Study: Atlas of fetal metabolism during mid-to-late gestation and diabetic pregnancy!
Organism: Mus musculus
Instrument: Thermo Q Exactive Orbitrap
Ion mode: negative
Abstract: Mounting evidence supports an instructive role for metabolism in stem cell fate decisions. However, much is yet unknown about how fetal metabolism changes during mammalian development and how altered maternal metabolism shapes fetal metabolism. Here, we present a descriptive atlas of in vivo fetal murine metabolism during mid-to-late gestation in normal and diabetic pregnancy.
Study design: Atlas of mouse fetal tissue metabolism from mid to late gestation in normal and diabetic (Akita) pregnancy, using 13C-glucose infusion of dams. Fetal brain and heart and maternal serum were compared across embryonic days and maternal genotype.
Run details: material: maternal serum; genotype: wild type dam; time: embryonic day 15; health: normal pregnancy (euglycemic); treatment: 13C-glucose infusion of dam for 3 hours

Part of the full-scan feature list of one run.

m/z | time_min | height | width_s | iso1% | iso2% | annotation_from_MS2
469.2470 | 1.53 | 5.7e5 | 20 | - | - |
279.3564 | 1.53 | 5.3e5 | 19 | - | - |
255.2318 | 1.57 | 3.5e8 | 22 | 17 | 1 |
227.2004 | 1.57 | 2.7e8 | 19 | 15 | 1 |
279.2319 | 1.57 | 8.0e7 | 22 | 19 | - |
253.2163 | 1.57 | 2.2e7 | 22 | 16 | 9 |
447.1324 | 1.57 | 1.9e7 | 22 | 21 | - |
277.2163 | 1.57 | 1.0e7 | 19 | 16 | 6 |
449.1484 | 1.57 | 8.3e6 | 22 | 23 | 4 |
303.2318 | 1.57 | 3.2e6 | 25 | 22 | - |
241.2161 | 1.57 | 2.9e6 | 22 | 14 | - |
269.2477 | 1.57 | 2.5e6 | 25 | 17 | - |
225.1847 | 1.57 | 2.3e6 | 19 | 20 | 27 |
280.3890 | 1.57 | 1.6e6 | 25 | - | - |
265.1472 | 1.57 | 1.6e6 | 19 | 14 | - |
269.2111 | 1.57 | 1.3e6 | 22 | 24 | - |
297.2422 | 1.57 | 1.2e6 | 22 | 28 | - |
237.1485 | 1.57 | 1.1e6 | 19 | - | - |
308.2946 | 1.57 | 1.1e6 | 34 | 31 | - |
239.2002 | 1.57 | 8.0e5 | 17 | - | - |
249.1848 | 1.57 | 7.5e5 | 22 | - | - |
307.2634 | 1.57 | 7.3e5 | 23 | - | - |
299.2581 | 1.57 | 7.1e5 | 22 | - | - |
340.2478 | 1.57 | 7.0e5 | 30 | - | - |
267.1952 | 1.57 | 5.9e5 | 19 | - | - |
275.2004 | 1.57 | 5.5e5 | 17 | - | - |
295.2264 | 1.57 | 5.2e5 | 22 | - | - |
280.2634 | 1.62 | 2.7e8 | 30 | 20 | 2 |
278.2479 | 1.62 | 5.3e7 | 25 | 18 | 3 |
199.1689 | 1.62 | 4.5e6 | 17 | 13 | - |
265.1070 | 1.62 | 3.6e6 | 22 | 15 | - |
241.1798 | 1.62 | 2.5e6 | 19 | 16 | - |
239.1641 | 1.62 | 2.3e6 | 19 | 16 | - |
324.2528 | 1.62 | 1.8e6 | 28 | 22 | - |
227.1071 | 1.62 | 1.8e6 | 11 | 12 | - |
197.1532 | 1.62 | 1.6e6 | 17 | - | - |
227.2908 | 1.62 | 1.6e6 | 17 | 15 | - |
271.2269 | 1.62 | 1.4e6 | 19 | 19 | - |
251.2004 | 1.62 | 1.3e6 | 22 | - | - |
213.1846 | 1.62 | 1.2e6 | 19 | 18 | - |
227.2099 | 1.62 | 1.1e6 | 25 | - | - |
223.1690 | 1.62 | 1.1e6 | 22 | - | - |
215.1639 | 1.62 | 1.0e6 | 20 | - | - |
298.2373 | 1.62 | 9.6e5 | 22 | - | - |
243.1956 | 1.62 | 7.6e5 | 19 | - | - |
255.1790 | 1.62 | 7.5e5 | 25 | - | - |
344.1522 | 1.62 | 7.0e5 | 19 | - | - |
255.2868 | 1.62 | 6.3e5 | 17 | - | - |
326.2686 | 1.62 | 5.9e5 | 31 | - | - |
227.1559 | 1.62 | 5.9e5 | 20 | - | - |
508.4709 | 1.62 | 5.8e5 | 17 | - | - |
227.2468 | 1.62 | 5.6e5 | 14 | - | - |
195.1376 | 1.62 | 5.6e5 | 20 | - | - |
412.1874 | 1.62 | 5.6e5 | 22 | - | - |
254.2479 | 1.67 | 1.8e7 | 28 | 17 | 2 |
385.1770 | 1.67 | 4.3e6 | 25 | 24 | 7 |
205.1584 | 1.67 | 4.1e6 | 28 | 17 | - |
282.2791 | 1.67 | 4.0e6 | 30 | 17 | - |
385.1641 | 1.67 | 3.5e6 | 25 | 24 | - |
342.2634 | 1.67 | 3.4e6 | 30 | 20 | - |
296.2581 | 1.67 | 3.4e6 | 25 | 22 | - |
292.2270 | 1.67 | 2.8e6 | 30 | 20 | - |
401.1587 | 1.67 | 2.4e6 | 22 | 25 | - |
171.1375 | 1.67 | 2.3e6 | 17 | - | - |
310.2376 | 1.67 | 2.0e6 | 25 | 19 | - |
211.1325 | 1.67 | 1.8e6 | 22 | 13 | - |
248.0789 | 1.67 | 1.8e6 | 19 | 31 | - |
355.1664 | 1.67 | 1.7e6 | 25 | 23 | - |
294.2423 | 1.67 | 1.6e6 | 25 | 21 | - |
280.2085 | 1.67 | 1.5e6 | 23 | 22 | - |
213.1482 | 1.67 | 1.4e6 | 20 | - | - |
269.1386 | 1.67 | 1.4e6 | 25 | 21 | - |
280.2762 | 1.67 | 1.1e6 | 30 | - | - |
145.0490 | 1.67 | 9.3e5 | 22 | - | - |
185.1533 | 1.67 | 9.2e5 | 20 | - | - |
280.1342 | 1.67 | 8.0e5 | 17 | - | - |
209.1168 | 1.67 | 7.8e5 | 14 | - | - |
198.1849 | 1.67 | 7.1e5 | 22 | - | - |
183.1375 | 1.67 | 6.6e5 | 14 | - | - |
524.2755 | 1.67 | 6.5e5 | 28 | 36 | - |
496.2719 | 1.67 | 6.5e5 | 17 | - | - |
276.2324 | 1.67 | 6.3e5 | 25 | - | - |
70.0659 | 1.67 | 6.1e5 | 30 | - | - |
417.1538 | 1.71 | 1.3e7 | 22 | 26 | 5 |
314.2689 | 1.71 | 2.9e6 | 22 | 19 | - |
312.2532 | 1.71 | 2.7e6 | 22 | 22 | - |
253.1435 | 1.71 | 2.5e6 | 20 | 14 | - |
226.2164 | 1.71 | 1.7e6 | 22 | - | - |
187.1325 | 1.71 | 1.0e6 | 14 | - | - |
169.1218 | 1.71 | 6.3e5 | 22 | - | - |
429.1539 | 1.71 | 5.2e5 | 20 | - | - |
584.3543 | 1.76 | 5.8e6 | 25 | 36 | 7 |
157.1217 | 1.76 | 5.1e6 | 19 | 9 | - |
155.1061 | 1.76 | 2.1e6 | 17 | - | - |
498.2873 | 1.76 | 1.9e6 | 19 | 32 | - |
255.1907 | 1.76 | 1.2e6 | 36 | - | - |
280.2157 | 1.76 | 1.2e6 | 31 | 21 | - |
227.1658 | 1.76 | 1.2e6 | 31 | - | - |
604.3231 | 1.76 | 1.2e6 | 25 | 39 | - |
628.3230 | 1.76 | 1.1e6 | 25 | 38 | - |
582.3391 | 1.76 | 8.2e5 | 25 | - | - |
480.3075 | 1.76 | 7.8e5 | 25 | - | - |
308.2220 | 1.76 | 7.8e5 | 25 | - | - |
326.2323 | 1.76 | 6.2e5 | 17 | - | - |
556.3230 | 1.80 | 1.3e7 | 22 | 29 | 6 |
199.0056 | 1.80 | 6.6e6 | 17 | 9 | 4 |
512.2661 | 1.80 | 5.7e6 | 22 | 31 | - |
143.1061 | 1.80 | 4.1e6 | 17 | 8 | - |
321.0423 | 1.80 | 4.1e6 | 17 | 14 | 4 |
233.0754 | 1.80 | 3.8e6 | 14 | 21 | - |
580.3230 | 1.80 | 2.7e6 | 22 | 34 | - |
328.2480 | 1.80 | 2.5e6 | 17 | - | - |
363.2163 | 1.80 | 1.5e6 | 17 | 24 | - |
452.2763 | 1.80 | 1.5e6 | 22 | 34 | - |
467.1582 | 1.80 | 1.4e6 | 14 | - | - |
200.1277 | 1.80 | 7.2e5 | 22 | - | - |
409.2341 | 1.80 | 6.8e5 | 22 | - | - |
99.0435 | 1.80 | 6.1e5 | 17 | - | - |
155.0698 | 1.80 | 5.8e5 | 22 | - | - |
361.2006 | 1.85 | 7.9e6 | 14 | 23 | - |
148.9509 | 1.85 | 4.5e6 | 17 | - | - |
239.1752 | 1.85 | 2.4e6 | 14 | - | - |
345.2055 | 1.85 | 1.5e6 | 25 | 21 | - |
170.1171 | 1.85 | 1.2e6 | 20 | - | - |
465.1427 | 1.85 | 9.2e5 | 17 | 25 | - |
433.1491 | 1.85 | 7.2e5 | 17 | - | - |
359.1854 | 1.85 | 7.0e5 | 22 | - | - |
187.0056 | 1.90 | 5.9e7 | 14 | 7 | 4 |
514.2819 | 1.90 | 2.5e7 | 17 | 28 | 3 |
391.2838 | 1.90 | 3.1e6 | 11 | 26 | - |
431.1328 | 1.90 | 2.6e6 | 17 | 27 | - |
415.1382 | 1.90 | 1.9e6 | 14 | 27 | - |
232.0676 | 1.90 | 1.9e6 | 11 | 26 | - |
159.1010 | 1.90 | 1.8e6 | 11 | - | - |
227.1756 | 1.90 | 9.6e5 | 11 | - | - |
142.0983 | 1.90 | 8.2e5 | 11 | - | - |
253.0708 | 1.90 | 6.5e5 | 17 | - | - |
285.2058 | 1.90 | 6.3e5 | 14 | - | - |
107.0483 | 1.90 | 6.1e5 | 17 | - | - |
156.0261 | 1.90 | 6.0e5 | 11 | - | - |
405.2629 | 1.94 | 1.7e7 | 11 | 26 | - | C24H37O5-
129.0905 | 1.94 | 7.4e6 | 11 | 7 | - |
249.1485 | 1.94 | 3.3e6 | 11 | 30 | - |
377.2681 | 1.94 | 3.0e6 | 11 | 24 | - |
153.0177 | 1.94 | 1.8e6 | 14 | - | - |
283.1905 | 1.94 | 9.4e5 | 11 | - | - |
300.1805 | 1.94 | 9.2e5 | 8 | - | - |
141.0904 | 1.94 | 8.1e5 | 14 | - | - |
171.1011 | 1.94 | 7.8e5 | 14 | - | - |
347.2212 | 1.94 | 7.4e5 | 14 | 24 | - |
285.1250 | 1.94 | 5.3e5 | 17 | - | - |
407.2784 | 1.99 | 1.9e8 | 11 | 27 | 4 |
129.0541 | 1.99 | 5.1e7 | 11 | 5 | - |
199.1437 | 1.99 | 3.1e7 | 8 | 9 | - |
135.0435 | 1.99 | 2.9e7 | 20 | 8 | - |
115.0749 | 1.99 | 2.7e7 | 8 | - | - |
393.2631 | 1.99 | 1.1e7 | 8 | - | - |
172.0963 | 1.99 | 8.5e6 | 8 | - | - |
190.1434 | 1.99 | 7.3e6 | 11 | - | - |
254.1152 | 1.99 | 3.7e6 | 11 | - | - |
182.0444 | 1.99 | 2.2e6 | 8 | - | - |
299.1124 | 1.99 | 1.8e6 | 22 | - | - |
365.2317 | 1.99 | 1.7e6 | 11 | 21 | - |
423.2733 | 1.99 | 1.7e6 | 11 | 26 | - |
181.1332 | 1.99 | 1.6e6 | 8 | - | - |
391.2474 | 1.99 | 1.4e6 | 11 | - | - |
378.2400 | 1.99 | 1.1e6 | 11 | 26 | - |
257.1746 | 1.99 | 1.0e6 | 11 | - | - |
157.0854 | 1.99 | 8.7e5 | 14 | - | - |
283.1177 | 1.99 | 8.6e5 | 11 | - | - |
267.1229 | 1.99 | 7.1e5 | 17 | - | - |
267.1592 | 1.99 | 7.1e5 | 8 | - | - |
583.3100 | 1.99 | 6.1e5 | 8 | - | - |
127.0748 | 1.99 | 6.0e5 | 14 | - | - |
425.2891 | 1.99 | 5.8e5 | 8 | - | - |
145.0854 | 1.99 | 5.7e5 | 8 | - | - |
103.0384 | 2.08 | 6.3e5 | 32 | - | - |
172.9898 | 2.13 | 7.7e7 | 20 | 6 | 4 |
101.0592 | 2.13 | 2.3e6 | 11 | - | - |
131.0697 | 2.13 | 1.5e6 | 41 | 7 | - |
93.0325 | 2.13 | 6.2e5 | 17 | - | - |
173.9894 | 2.13 | 5.3e5 | 20 | - | - |
148.9993 | 2.18 | 4.7e6 | 23 | 4 | - |
190.0528 | 2.18 | 1.4e6 | 45 | 9 | - |
173.0149 | 2.18 | 7.1e5 | 15 | - | - |
179.0099 | 2.18 | 6.7e5 | 27 | - | - |
173.0496 | 2.18 | 5.4e5 | 12 | - | - |
101.0592 | 2.23 | 2.4e6 | 36 | 6 | - |
115.0384 | 2.23 | 1.5e6 | 33 | 5 | - |
91.0205 | 2.23 | 6.1e5 | 27 | - | - |
178.0494 | 2.28 | 1.1e6 | 45 | 11 | - |
186.1120 | 2.28 | 6.0e5 | 55 | 11 | - |
121.0279 | 2.42 | 6.0e5 | 46 | 7 | - |
117.0541 | 2.47 | 2.6e6 | 49 | 5 | - |
188.9848 | 2.47 | 2.4e6 | 18 | 7 | 4 |
125.0340 | 2.47 | 1.1e6 | 40 | - | - |
87.0436 | 2.68 | 1.3e6 | 41 | 4 | - |
151.0497 | 2.68 | 7.6e5 | 31 | 8 | - |
202.0495 | 2.78 | 1.9e6 | 35 | 10 | - |
103.0385 | 3.00 | 4.2e6 | 10 | - | - |
